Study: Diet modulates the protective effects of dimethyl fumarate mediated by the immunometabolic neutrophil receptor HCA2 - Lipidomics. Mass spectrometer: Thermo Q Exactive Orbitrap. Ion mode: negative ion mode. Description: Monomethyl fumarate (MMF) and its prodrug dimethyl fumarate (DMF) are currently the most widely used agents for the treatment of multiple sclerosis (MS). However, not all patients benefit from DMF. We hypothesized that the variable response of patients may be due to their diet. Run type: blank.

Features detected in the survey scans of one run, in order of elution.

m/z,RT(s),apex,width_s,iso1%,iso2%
1239.021,1836,2.2e4,55,75,-
1268.055,1836,1.8e4,12,-,-
753.853,1837,2.2e4,40,-,-
672.860,1837,2.1e4,42,-,-
1223.025,1837,2.1e4,16,-,-
976.765,1837,1.9e4,60,-,-
940.793,1837,1.9e4,13,-,-
1032.811,1837,1.8e4,13,-,-
1128.897,1837,1.8e4,12,-,-
787.847,1838,2.5e4,40,-,-
785.574,1838,2.0e4,37,-,-
1098.865,1840,2.3e4,8,-,-
1166.960,1840,2.1e4,13,-,-
1283.788,1841,2.9e4,88,-,-
944.854,1841,2.2e4,46,-,-
840.792,1841,2.1e4,31,-,-
997.322,1841,2.0e4,14,-,-
966.738,1841,1.9e4,15,-,-
682.857,1842,2.1e4,26,-,-
845.588,1842,1.9e4,11,-,-
838.080,1842,1.9e4,12,-,-
818.833,1844,2.0e4,11,-,-
1304.757,1844,2.0e4,15,-,-
685.867,1844,1.8e4,11,-,-
634.889,1845,3.8e4,14,-,-
566.901,1845,3.0e4,78,-,-
793.838,1845,2.6e4,7,-,-
1182.722,1845,2.5e4,33,-,-
650.776,1845,2.1e4,33,-,-
516.796,1845,2.0e4,17,-,-
633.824,1845,1.9e4,12,-,-
1070.793,1847,3.3e4,31,-,-
1211.994,1847,2.3e4,50,-,-
465.787,1847,2.1e4,27,-,-
964.823,1848,2.8e4,56,-,-
736.830,1848,2.4e4,36,-,-
1540.721,1848,2.4e4,29,-,-
774.543,1848,2.3e4,16,-,-
604.919,1848,2.1e4,29,-,-
380.885,1849,2.2e4,12,-,-
1138.784,1849,1.9e4,17,-,-
647.861,1849,1.9e4,25,-,-
1269.771,1851,2.7e4,102,-,-
719.860,1851,2.6e4,29,-,-
673.449,1851,2.4e4,94,-,-
1202.781,1852,3.3e4,16,-,-
1003.833,1852,3.2e4,45,-,-
707.428,1852,3.2e4,62,-,-
1305.112,1852,2.8e4,35,-,-
551.917,1852,2.7e4,222,-,-
1100.792,1852,2.5e4,9,-,-
1241.784,1852,2.5e4,12,-,-
1337.757,1852,2.3e4,34,-,-
924.787,1852,2.2e4,13,-,-
900.648,1852,2.1e4,38,-,-
1218.782,1852,2.1e4,21,-,-
1265.981,1852,2.0e4,16,-,-
719.483,1852,1.9e4,8,-,-
1095.817,1853,2.6e4,205,-,-
1175.786,1853,2.4e4,13,-,-
851.823,1853,2.1e4,9,-,-
311.202,1853,2.0e4,32,-,-
742.874,1854,2.3e4,36,-,-
1156.930,1854,2.1e4,16,-,-
1362.180,1854,1.9e4,9,-,-
886.820,1856,2.4e4,43,-,-
1008.783,1856,1.9e4,8,-,-
672.907,1856,1.9e4,21,-,-
919.809,1856,1.8e4,20,-,-
970.337,1857,2.1e4,17,-,-
480.954,1857,1.8e4,12,-,-
453.904,1858,2.1e4,37,-,-
579.873,1858,2.0e4,51,-,-
572.852,1858,2.0e4,14,-,-
860.567,1858,1.9e4,33,-,-
757.508,1858,1.9e4,20,-,-
448.873,1858,1.8e4,17,-,-
1138.930,1858,1.8e4,14,-,-
1326.732,1860,3.4e4,64,-,-
1071.822,1860,3.0e4,20,-,-
866.834,1860,2.9e4,356,-,-
729.476,1860,2.7e4,88,-,-
855.834,1860,2.5e4,15,-,-
891.722,1860,2.4e4,33,-,-
883.649,1860,2.4e4,8,-,-
896.837,1860,2.3e4,30,-,-
1194.995,1860,2.2e4,37,-,-
739.867,1860,2.2e4,10,-,-
823.735,1860,2.0e4,32,-,-
744.493,1860,2.0e4,29,-,-
752.460,1860,1.9e4,35,-,-
1337.753,1861,2.8e4,8,-,-
992.775,1861,2.5e4,28,-,-
1408.735,1861,2.3e4,44,-,-
760.779,1861,2.0e4,25,-,-
812.604,1861,2.0e4,30,-,-
671.881,1861,1.9e4,29,-,-
479.803,1861,1.9e4,18,-,-
1106.309,1861,1.8e4,15,-,-
1333.142,1861,1.8e4,24,-,-
1127.899,1863,3.1e4,133,-,-
746.512,1863,2.9e4,248,-,-
836.887,1863,2.2e4,26,-,-
1044.754,1863,2.1e4,21,-,-
954.809,1863,2.0e4,11,-,-
889.601,1863,1.8e4,38,-,-
872.804,1863,1.8e4,10,-,-
793.839,1864,3.0e4,16,-,-
741.731,1864,2.3e4,20,-,-
812.567,1864,2.3e4,29,-,-
473.091,1864,1.8e4,26,-,-
878.849,1865,3.4e4,67,-,-
1285.763,1865,3.1e4,21,70,-
1038.815,1865,2.9e4,13,-,-
695.402,1865,2.5e4,99,-,-
750.845,1865,2.3e4,43,-,-
380.921,1865,1.9e4,26,-,-
804.817,1865,1.8e4,16,-,-
1432.777,1867,2.8e4,12,-,-
780.877,1867,2.2e4,17,-,-
759.367,1867,2.1e4,16,-,-
896.754,1867,2.0e4,20,-,-
827.353,1867,1.8e4,12,-,-
662.381,1868,2.8e4,38,-,-
528.816,1868,2.8e4,53,-,-
1306.114,1868,2.6e4,54,-,-
1098.865,1868,2.2e4,12,-,-
669.368,1868,2.2e4,40,-,-
1476.724,1869,2.4e4,11,-,-
715.849,1869,2.4e4,39,-,-
991.810,1869,2.1e4,12,-,-
330.963,1869,1.8e4,17,-,-
828.850,1871,2.3e4,36,-,-
970.827,1871,2.1e4,11,-,-
682.857,1871,1.9e4,26,-,-
987.069,1871,1.8e4,5,-,-
900.648,1872,2.0e4,28,-,-
480.954,1872,1.9e4,37,-,-
1351.775,1873,2.0e4,8,-,-
760.862,1873,1.9e4,8,-,-
452.151,1874,2.9e4,107,-,-
1554.736,1877,2.3e4,18,-,-
1251.055,1877,1.8e4,20,-,-
1240.023,1878,1.9e4,25,-,-
565.800,1878,1.8e4,15,-,-
848.866,1880,2.4e4,17,-,-
959.711,1880,2.3e4,14,-,-
1032.812,1880,2.2e4,13,-,-
740.848,1880,2.0e4,68,-,-
964.742,1880,2.0e4,15,-,-
731.834,1880,1.8e4,21,-,-
903.845,1880,1.7e4,13,-,-
1215.803,1881,3.9e4,29,-,-
923.823,1881,2.0e4,18,-,-
1042.807,1882,2.2e4,26,-,-
634.889,1882,2.0e4,17,-,-
818.832,1882,1.8e4,11,-,-
469.781,1884,2.7e4,66,-,-
1173.797,1884,2.5e4,35,-,-
1405.743,1884,2.4e4,19,-,-
801.861,1884,2.1e4,19,-,-
502.780,1884,1.8e4,15,-,-
604.872,1886,2.0e4,22,-,-
311.202,1886,1.9e4,16,-,-
1211.994,1888,2.4e4,10,-,-
1004.331,1888,2.1e4,20,-,-
663.848,1888,1.8e4,49,-,-
652.836,1888,1.7e4,38,-,-
672.860,1888,1.7e4,8,-,-
908.860,1889,3.3e4,91,-,-
966.739,1889,2.9e4,16,-,-
1364.792,1889,2.3e4,25,-,-
473.091,1889,1.9e4,12,-,-
992.773,1889,1.8e4,13,-,-
1036.814,1889,1.8e4,10,-,-
702.105,1889,1.8e4,22,-,-
1014.824,1891,2.7e4,67,-,-
1180.807,1891,2.2e4,17,-,-
808.881,1891,1.9e4,16,-,-
861.828,1892,2.9e4,14,-,-
1051.776,1892,2.5e4,193,-,-
1418.241,1892,2.2e4,8,-,-
987.797,1892,2.2e4,51,-,-
656.716,1892,2.0e4,7,-,-
924.787,1892,2.0e4,28,-,-
383.982,1892,1.8e4,23,-,-
633.788,1892,1.8e4,28,-,-
972.691,1892,1.8e4,12,-,-
1124.763,1893,1.9e4,20,-,-
692.447,1893,1.8e4,32,-,-
978.759,1895,3.3e4,16,-,-
688.741,1895,2.7e4,84,-,-
845.588,1895,2.5e4,52,-,-
1394.718,1895,2.5e4,20,-,-
380.885,1895,2.4e4,22,-,-
1156.929,1895,2.2e4,50,-,-
778.493,1895,2.1e4,54,-,-
721.839,1895,2.1e4,8,-,-
908.779,1895,2.0e4,35,-,-
707.823,1895,2.0e4,29,-,-
